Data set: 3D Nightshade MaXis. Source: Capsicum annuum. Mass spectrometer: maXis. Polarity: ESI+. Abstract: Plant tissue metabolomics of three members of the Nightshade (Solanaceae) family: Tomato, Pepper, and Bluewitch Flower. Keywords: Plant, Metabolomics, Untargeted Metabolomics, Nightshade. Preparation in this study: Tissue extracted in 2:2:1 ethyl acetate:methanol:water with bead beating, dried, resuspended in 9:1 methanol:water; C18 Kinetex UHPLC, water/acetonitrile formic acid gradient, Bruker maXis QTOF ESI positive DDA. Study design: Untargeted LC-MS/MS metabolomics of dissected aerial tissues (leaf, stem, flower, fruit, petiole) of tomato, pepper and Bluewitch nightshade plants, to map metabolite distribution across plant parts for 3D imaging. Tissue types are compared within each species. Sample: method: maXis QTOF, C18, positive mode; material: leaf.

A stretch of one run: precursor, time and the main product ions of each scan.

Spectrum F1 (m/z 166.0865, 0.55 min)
103.0557[234]
120.0819[999]
121.0846[144]

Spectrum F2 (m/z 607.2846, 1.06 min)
146.0621[120]
152.0717[51]
159.0912[61]
169.0983[88]
170.0614[51]
188.0709[999]
189.0731[121]
205.0954[337]
206.0993[70]
413.1694[63]
605.2350[81]

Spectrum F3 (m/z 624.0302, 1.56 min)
477.9879[60]
540.0045[110]
558.0115[44]
622.0289[999]

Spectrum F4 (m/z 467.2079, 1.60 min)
177.0535[129]
265.1514[34]
290.1495[46]
305.1584[74]
307.1767[40]
467.2081[999]

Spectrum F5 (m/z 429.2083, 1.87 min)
268.1477[68]
427.1922[241]
429.2076[999]

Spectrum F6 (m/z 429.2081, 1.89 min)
163.0383[50]
349.1838[50]
427.1916[316]
429.2076[999]

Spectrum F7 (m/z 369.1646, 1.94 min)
121.1014[55]
136.0753[183]
163.0386[92]
164.0703[999]
165.0743[117]
182.0804[652]
183.0834[68]

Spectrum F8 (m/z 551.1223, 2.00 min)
135.0434[75]
163.0387[999]
164.0427[152]
165.0417[44]
213.0072[66]
231.0123[55]
255.0094[49]
273.0292[83]
393.0448[61]
405.0713[51]
411.0589[150]
429.0702[107]
430.0640[66]

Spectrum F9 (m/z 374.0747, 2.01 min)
117.0332[53]
135.0440[143]
145.0283[103]
163.0385[999]
164.0406[104]
165.0466[42]
179.0323[42]
185.0136[54]
215.0520[96]
218.9998[53]
237.0036[84]
249.0255[67]
255.0174[112]
273.0243[88]
359.0722[87]
369.0445[45]

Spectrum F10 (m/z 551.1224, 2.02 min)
135.0430[45]
145.0288[88]
163.0384[999]
164.0418[123]
185.0111[46]
207.1353[88]
213.0033[61]
218.9979[56]
231.0156[85]
369.0487[98]
377.0808[47]
387.0511[50]
393.0473[122]
411.0617[137]
429.0668[143]

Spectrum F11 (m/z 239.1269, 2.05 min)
117.0345[108]
124.9908[108]
135.0434[186]
143.0014[74]
145.0285[176]
152.9857[74]
163.0384[999]
164.0413[100]
167.0014[100]
170.9937[54]
185.0112[114]
189.0049[43]
194.9947[55]
203.0238[61]
213.0066[288]
218.9908[49]
231.0165[162]

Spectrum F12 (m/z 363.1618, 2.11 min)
147.0448[76]
218.1003[114]
305.1557[255]
306.1591[64]
363.1606[999]

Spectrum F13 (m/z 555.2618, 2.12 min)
163.0387[116]
164.0411[31]
393.2048[30]
429.0715[20]
555.2618[999]

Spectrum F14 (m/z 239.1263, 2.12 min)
98.9765[100]
105.0716[51]
117.0347[86]
121.0284[53]
124.9920[162]
135.0437[145]
143.0037[52]
144.9861[49]
145.0288[182]
148.9960[47]
152.9860[118]
157.1006[48]
161.0104[84]
163.0386[999]
164.0408[99]
166.9991[80]
169.0164[76]
170.9940[62]
175.1124[57]
185.0110[122]
213.0063[180]
231.0168[255]
232.0204[58]

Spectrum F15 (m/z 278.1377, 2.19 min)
91.0568[59]
93.0719[109]
110.0982[148]
147.0429[88]
151.0391[347]
152.0421[39]
233.1307[33]
278.1379[999]

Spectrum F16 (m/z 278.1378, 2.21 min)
91.0561[49]
93.0721[108]
110.0973[232]
111.1017[25]
147.0436[63]
148.0468[16]
151.0390[324]
152.0429[20]
221.0771[13]
233.1307[15]
278.1373[999]

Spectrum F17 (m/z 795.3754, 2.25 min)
409.1093[48]
409.1818[999]
410.1848[172]
411.1954[248]

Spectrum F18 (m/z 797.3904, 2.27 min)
409.1822[999]
410.1850[200]
411.1976[575]
412.2010[105]

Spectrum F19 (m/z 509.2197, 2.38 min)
112.0768[93]
125.0710[89]
140.0710[44]
143.0813[999]
144.0842[90]
175.0373[55]
177.0495[42]
207.0637[264]
208.0704[115]
509.2208[299]

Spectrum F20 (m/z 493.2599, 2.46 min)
124.0400[152]
147.0443[97]
175.0384[235]
177.0535[100]
207.0644[869]
208.0680[113]
351.1064[75]
493.2607[999]

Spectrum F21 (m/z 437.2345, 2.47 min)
273.1655[50]
435.2197[540]
437.2348[999]

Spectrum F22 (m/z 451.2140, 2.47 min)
147.0454[13]
177.0513[10]
393.2084[141]
394.2097[18]
449.2331[35]
451.2143[999]

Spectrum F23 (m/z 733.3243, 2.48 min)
203.0562[49]
347.1660[504]
348.1689[139]
373.1914[60]
391.2097[430]
392.2122[125]
393.2237[234]
394.2290[112]
411.1972[52]
425.1790[45]
555.2807[70]
556.2833[52]
571.2714[999]
572.2769[249]
573.2745[91]
733.3248[321]

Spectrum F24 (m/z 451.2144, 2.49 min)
207.0695[36]
274.1042[64]
393.2097[110]
394.2129[27]
449.2347[61]
451.2137[999]

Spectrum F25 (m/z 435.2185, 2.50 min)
124.0772[56]
231.0451[38]
273.1673[58]
435.2183[999]

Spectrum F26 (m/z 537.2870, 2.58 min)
134.1046[25]
137.0584[25]
147.0428[28]
152.0698[39]
170.0800[32]
175.0391[27]
207.0647[139]
208.0666[35]
317.1534[42]
318.1514[27]
373.1385[32]
375.2317[27]
520.1752[39]
537.2863[999]

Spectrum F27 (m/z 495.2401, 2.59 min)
124.1130[32]
137.0583[18]
207.0639[25]
241.1188[18]
411.2019[25]
437.2344[110]
438.2376[18]
453.2136[25]
492.1518[23]
492.2825[23]
493.1504[20]
493.2609[87]
495.2401[999]

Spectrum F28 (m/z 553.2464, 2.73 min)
175.0376[39]
184.0618[37]
191.1396[41]
207.0643[124]
217.0786[59]
249.0711[46]
268.0811[50]
268.1509[55]
293.1465[38]
305.1142[37]
373.2022[73]
375.2125[120]
495.2398[75]
496.2442[48]
551.2449[98]
553.2473[999]

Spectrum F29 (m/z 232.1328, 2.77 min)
91.0565[47]
93.0715[81]
94.0761[14]
105.0342[97]
110.0980[263]
111.1000[35]
158.9961[11]
232.1324[999]

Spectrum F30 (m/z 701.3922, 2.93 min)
133.1000[15]
145.1036[10]
164.0709[13]
166.0880[11]
177.0538[13]
182.0798[24]
191.1049[10]
193.1223[10]
203.1421[9]
204.0676[11]
325.1188[9]
523.2819[11]
699.3773[12]
701.3928[999]

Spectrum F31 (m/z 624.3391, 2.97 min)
393.9704[47]
413.9720[56]
455.9840[45]
475.9925[61]
477.9894[77]
540.0045[175]
558.0105[69]
622.0271[999]

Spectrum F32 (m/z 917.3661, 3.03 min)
315.0969[97]
347.1222[131]
368.0998[211]
369.1061[999]
370.1093[163]
400.1256[263]
401.1318[319]
402.1351[54]
534.1838[71]
566.2119[282]
567.2158[103]
728.2656[264]
729.2689[96]

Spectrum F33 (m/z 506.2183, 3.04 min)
129.0551[113]
137.0602[205]
158.9961[109]
175.0743[117]
176.0778[72]
189.1036[67]
198.1059[61]
210.1076[60]
219.1149[50]
240.1176[103]
252.1077[49]
261.1194[107]
265.1108[64]
270.1290[570]
271.1320[49]
279.1296[54]
311.1244[78]
323.1265[57]
334.1497[71]
343.1573[859]
343.6584[284]
344.1606[82]
345.1607[60]
352.1622[151]
359.1870[84]
377.1988[180]
378.2048[54]
395.2093[135]
416.1866[999]
416.6869[376]
417.1903[152]
419.2076[264]
420.2155[84]
425.1883[100]
437.2184[57]
506.2182[119]

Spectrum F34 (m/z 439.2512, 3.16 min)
147.0412[238]
175.1471[244]
177.1118[299]
201.0352[696]
203.0522[999]
261.1790[511]
263.1922[563]
279.1172[393]
437.2207[297]

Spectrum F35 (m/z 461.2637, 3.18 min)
120.0833[43]
133.0856[233]
144.0777[144]
166.0882[84]
177.1104[186]
188.1024[72]
221.1377[91]
275.1052[45]
301.0691[999]
302.0714[73]
303.1328[52]
391.1944[55]

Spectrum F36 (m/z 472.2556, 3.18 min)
133.0859[68]
137.0966[101]
140.0684[74]
144.0768[68]
165.0921[74]
469.2448[148]
469.7501[65]
472.2547[999]

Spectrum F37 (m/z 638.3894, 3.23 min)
96.0826[54]
124.1132[999]
125.1159[79]
142.1223[116]
238.1424[53]
458.3236[171]
459.3282[52]
460.3405[109]
476.3343[58]
638.3882[316]

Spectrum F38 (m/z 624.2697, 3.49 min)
289.0503[88]
357.2026[441]
358.2056[113]
359.2171[332]
360.2222[52]
375.2123[107]
393.9673[63]
477.9859[53]
537.2655[53]
538.2678[41]
540.0038[138]
558.0174[47]
579.2761[136]
580.2810[52]
622.0284[999]
624.2668[146]

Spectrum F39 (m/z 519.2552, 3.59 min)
201.0367[43]
203.0656[172]
204.0711[21]
339.1881[270]
340.1936[50]
341.2065[448]
342.2105[109]
519.2555[999]

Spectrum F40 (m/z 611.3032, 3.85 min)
135.1145[53]
145.0265[55]
147.0441[289]
147.1153[64]
161.1297[44]
177.0530[290]
185.1297[70]
187.1472[43]
201.1613[56]
204.1010[415]
205.1078[65]
207.0667[51]
213.1656[69]
218.1121[60]
227.0555[42]
234.1101[147]
245.0609[47]
248.1272[43]
269.2225[54]
275.1733[160]
289.0522[477]
290.0556[78]
292.2024[135]
305.1835[46]
322.2095[155]
345.2372[192]
347.2497[47]
438.2365[256]
439.2428[57]
450.2379[166]
451.2254[49]
468.2483[999]
469.2521[135]
564.2761[47]
609.2791[51]
611.3032[226]
